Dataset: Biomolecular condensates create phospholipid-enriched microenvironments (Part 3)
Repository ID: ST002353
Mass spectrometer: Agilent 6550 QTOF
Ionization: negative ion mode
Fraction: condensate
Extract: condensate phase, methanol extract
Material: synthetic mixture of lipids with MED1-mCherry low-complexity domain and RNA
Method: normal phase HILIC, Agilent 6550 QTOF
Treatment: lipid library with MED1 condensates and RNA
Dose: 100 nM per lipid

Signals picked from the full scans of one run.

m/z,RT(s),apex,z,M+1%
643.111,1560,2.5e4,1,27
351.046,1560,1.1e4,-,-
971.198,1560,7.9e3,-,-
216.067,1560,6.3e3,-,-
657.126,1561,1.8e4,-,-
325.196,1561,9.5e3,-,-
623.130,1561,8.5e3,-,-
161.936,1561,7.1e3,-,-
949.216,1561,6.8e3,-,-
259.110,1561,6.2e3,-,-
349.057,1562,1.7e4,-,-
115.004,1562,7.6e3,-,-
227.163,1562,6.9e3,-,-
367.006,1562,6.0e3,-,-
323.002,1562,5.9e3,-,-
157.089,1563,1.3e4,-,-
145.014,1563,1.0e4,-,-
147.030,1563,9.7e3,-,-
103.039,1563,7.9e3,-,-
462.119,1563,6.3e3,-,-
408.992,1563,6.3e3,-,-
347.003,1564,9.2e3,-,-
287.036,1564,9.0e3,-,-
358.997,1564,8.2e3,-,-
376.986,1564,7.5e3,-,-
444.109,1564,7.1e3,-,-
236.037,1565,1.8e4,-,-
622.132,1565,1.2e4,-,-
172.030,1565,8.1e3,-,-
267.233,1565,6.2e3,-,-
935.201,1566,2.0e4,-,-
636.085,1567,6.1e3,-,-
173.081,1568,7.9e3,-,-
239.201,1569,8.5e3,-,-
333.037,1569,7.9e3,-,-
167.016,1569,6.9e3,-,-
280.042,1570,8.9e3,-,-
259.078,1570,8.9e3,-,-
285.077,1570,6.6e3,-,-
145.049,1571,1.6e4,-,-
